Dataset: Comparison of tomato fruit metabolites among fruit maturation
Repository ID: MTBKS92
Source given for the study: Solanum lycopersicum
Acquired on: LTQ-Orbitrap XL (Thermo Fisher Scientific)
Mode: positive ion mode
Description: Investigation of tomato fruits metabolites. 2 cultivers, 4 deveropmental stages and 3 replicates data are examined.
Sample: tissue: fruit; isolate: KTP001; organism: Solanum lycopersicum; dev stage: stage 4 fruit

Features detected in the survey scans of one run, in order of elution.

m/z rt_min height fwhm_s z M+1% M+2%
199.308 23.37 7.3e4 12 - - -
199.311 23.40 5.9e4 12 - - -
235.186 23.43 5.0e4 16 - - -
323.149 23.46 1.0e5 16 1 29 -
235.184 23.46 6.8e4 55 - - -
327.096 23.46 5.3e4 16 - - -
577.856 23.46 5.1e4 11 - - -
394.207 23.49 5.8e5 16 1 17 -
359.170 23.49 1.3e5 16 1 20 -
297.170 23.49 7.6e4 16 - - -
317.226 23.49 5.0e4 11 - - -
923.282 23.49 4.5e4 11 - - -
577.977 23.49 4.1e4 9 - - -
847.229 23.52 1.5e5 11 1 53 13
235.176 23.55 7.3e4 25 - - -
327.105 23.55 5.8e4 14 - - -
480.244 23.55 4.0e4 12 - - -
327.111 23.63 5.0e4 14 - - -
937.501 23.66 1.2e5 9 1 44 -
638.281 23.72 6.6e4 11 1 44 -
327.106 23.75 4.3e4 7 - - -
342.134 23.78 4.1e5 11 1 21 -
327.114 23.78 5.5e4 14 - - -
304.158 23.84 3.6e5 14 1 17 -
1003.382 23.90 5.4e4 11 1 60 -
578.289 23.93 4.3e4 21 - - -
344.149 23.99 4.4e4 9 - - -
392.264 23.99 4.2e4 7 - - -
578.352 23.99 4.0e4 19 - - -
158.003 24.02 2.9e5 503 - - -
235.176 24.02 5.7e4 18 - - -
578.446 24.07 4.6e4 14 - - -
578.210 24.13 4.1e4 47 - - -
289.071 24.22 3.9e5 14 1 14 -
275.200 24.34 4.4e4 12 - - -
199.302 24.37 6.7e4 44 - - -
327.111 24.37 6.4e4 17 - - -
327.106 24.39 6.2e4 14 - - -
494.260 24.45 4.1e4 14 - - -
659.271 24.48 1.3e5 12 1 35 -
521.129 24.57 5.3e4 11 - - -
578.293 24.57 4.1e4 19 - - -
235.176 24.60 4.7e4 30 - - -
232.137 24.72 1.0e5 14 - - -
235.185 24.75 4.9e4 23 - - -
327.100 24.75 4.1e4 11 - - -
125.986 24.78 8.6e4 501 - - -
327.093 24.83 6.1e4 12 - - -
588.265 24.86 9.5e4 9 1 35 -
827.261 24.86 4.0e4 9 - - -
346.222 24.89 6.1e4 167 - - -
158.003 25.07 3.0e5 91 - - -
578.202 25.07 4.7e4 21 - - -
205.143 25.07 4.3e4 18 - - -
388.175 25.13 1.1e5 12 1 19 -
1032.538 25.21 1.2e5 11 1 33 -
576.389 25.21 1.1e5 12 1 39 -
295.102 25.21 5.3e4 12 - - -
578.286 25.21 4.5e4 16 - - -
327.100 25.24 6.5e4 9 - - -
436.342 25.24 4.0e4 240 - - -
327.109 25.33 5.9e4 7 - - -
443.228 25.36 1.9e5 14 1 16 -
478.265 25.36 1.3e5 14 1 27 -
235.184 25.36 7.1e4 23 - - -
199.295 25.36 6.8e4 12 - - -
758.381 25.36 4.5e4 14 - - -
461.238 25.45 1.5e5 11 1 19 -
327.089 25.45 8.0e4 12 - - -
213.185 25.45 5.3e4 14 - - -
1096.554 25.45 5.0e4 11 1 52 -
636.411 25.51 2.5e5 10 1 38 12
1092.559 25.51 8.1e4 10 1 56 -
295.102 25.51 7.9e4 10 - - -
255.159 25.51 6.7e4 25 - - -
555.296 25.51 6.1e4 9 2 46 -
960.516 25.54 1.5e5 12 1 57 -
474.358 25.54 6.7e4 12 1 21 -
685.307 25.57 7.7e4 12 1 31 -
327.100 25.62 6.7e4 23 - - -
1063.532 25.65 3.5e5 11 1 52 15
1098.569 25.65 1.9e5 12 1 54 22
739.426 25.65 1.5e5 12 1 48 12
577.373 25.65 1.2e5 9 - - -
327.105 25.68 4.0e4 21 - - -
362.217 25.71 5.0e4 139 - - -
145.050 25.80 2.5e5 179 - - -
230.175 25.80 4.8e4 16 - - -
350.217 25.80 4.3e4 63 - - -
525.269 25.83 5.9e4 14 - - -
212.164 25.83 5.4e4 12 - - -
902.511 25.86 2.6e5 11 1 47 13
415.321 25.92 1.2e5 10 1 21 -
901.479 25.92 1.0e5 12 1 47 -
199.292 25.92 7.7e4 39 - - -
577.374 25.95 6.8e4 12 - - -
578.086 25.95 4.0e4 28 - - -
540.309 25.98 9.3e4 9 2 66 -
526.293 26.00 5.9e5 11 2 52 -
327.095 26.00 9.2e4 11 - - -
114.951 26.00 6.4e4 9 - - -
416.352 26.03 3.9e5 11 1 25 -
457.155 26.03 2.8e5 13 1 18 -
740.459 26.03 4.9e4 11 - - -
259.081 26.03 4.9e4 13 - - -
578.154 26.03 4.1e4 29 - - -
163.060 26.05 4.8e5 14 - - -
545.257 26.05 8.2e4 18 - - -
436.754 26.05 7.7e4 9 - - -
289.092 26.05 7.1e4 14 - - -
487.166 26.05 6.8e4 9 - - -
241.071 26.05 6.1e4 7 - - -
190.074 26.05 4.6e4 176 - - -
872.500 26.05 4.5e4 9 1 44 -
578.069 26.05 4.1e4 16 - - -
903.495 26.08 4.9e5 13 - - -
118.506 26.08 4.8e5 13 - - -
145.050 26.08 3.8e5 32 - - -
560.237 26.08 1.7e5 15 2 69 -
1082.575 26.08 1.2e5 11 1 52 -
118.618 26.08 1.0e5 11 - - -
199.295 26.08 8.5e4 12 - - -
625.276 26.08 8.1e4 28 - - -
235.184 26.08 7.5e4 8 - - -
575.254 26.08 7.0e4 16 2 70 -
905.501 26.08 6.9e4 13 - - -
190.064 26.08 5.3e4 14 - - -
578.118 26.08 5.0e4 34 - - -
289.165 26.08 4.5e4 21 - - -
199.289 26.08 4.4e4 37 - - -
266.388 26.08 4.1e4 10 - - -
1101.087 26.10 4.9e5 11 1 33 5
102.055 26.10 3.6e5 324 - - -
195.088 26.10 3.3e5 248 - - -
561.256 26.10 2.3e5 15 2 50 -
381.035 26.10 1.2e5 50 - - -
122.288 26.10 1.1e5 15 - - -
578.251 26.10 5.6e4 14 - - -
190.059 26.10 5.2e4 11 - - -
122.399 26.10 4.9e4 15 - - -
578.427 26.10 4.8e4 21 - - -
1065.497 26.10 4.7e4 15 1 85 -
334.186 26.10 4.6e4 21 - - -
555.260 26.10 4.4e4 16 - - -
811.918 26.10 4.4e4 21 - - -
198.494 26.10 4.2e4 37 - - -
818.412 26.10 4.1e4 24 - - -
312.998 26.10 4.1e4 21 - - -
578.210 26.10 4.1e4 34 - - -
190.072 26.10 4.0e4 32 - - -
658.144 26.10 4.0e4 13 - - -
377.041 26.13 4.1e5 80 1 8 -
900.495 26.13 1.3e5 12 1 56 -
811.418 26.13 1.2e5 16 - - -
1065.598 26.13 8.7e4 11 - - -
1101.696 26.13 7.0e4 25 1 59 -
235.176 26.13 6.6e4 41 - - -
578.060 26.13 6.6e4 12 - - -
578.105 26.13 6.3e4 39 - - -
115.075 26.13 6.3e4 98 - - -
1066.584 26.13 5.6e4 13 - - -
1118.723 26.13 5.4e4 43 1 93 -
578.178 26.13 5.1e4 26 - - -
190.056 26.13 5.1e4 284 - - -
577.986 26.13 5.0e4 10 3 137 -
144.066 26.13 5.0e4 31 - - -
472.247 26.13 4.8e4 21 - - -
190.076 26.13 4.4e4 18 - - -
341.196 26.13 4.2e4 15 - - -
190.079 26.13 4.1e4 120 - - -
190.034 26.13 4.1e4 14 - - -
680.035 26.13 4.1e4 26 - - -
336.202 26.13 4.0e4 21 - - -
290.160 26.13 4.0e4 21 - - -
199.305 26.13 4.0e4 12 - - -
904.499 26.16 2.2e5 13 - - -
327.129 26.16 1.0e5 8 - - -
581.396 26.16 9.5e4 15 - - -
199.298 26.16 9.4e4 12 - - -
578.220 26.16 6.9e4 13 - - -
636.411 26.16 6.5e4 10 - - -
271.081 26.16 6.4e4 16 - - -
578.161 26.16 6.0e4 8 - - -
578.143 26.16 5.8e4 14 3 73 -
578.196 26.16 4.5e4 23 - - -
818.914 26.19 4.2e4 23 - - -
810.415 26.21 2.3e5 23 2 77 -
382.029 26.21 6.7e4 59 - - -
327.117 26.30 5.8e4 14 - - -
499.123 26.30 5.2e4 11 - - -
578.260 26.30 4.0e4 7 - - -
696.192 26.36 7.7e4 13 1 44 -
679.166 26.36 4.5e4 13 - - -
685.307 26.43 6.5e4 13 1 42 -
376.233 26.46 4.0e4 38 - - -
1035.537 26.52 4.9e4 15 1 70 -
523.254 26.55 5.2e4 15 1 33 -
364.233 26.58 4.5e4 49 - - -
199.295 26.61 6.7e4 31 - - -
216.196 26.64 9.1e4 13 - - -
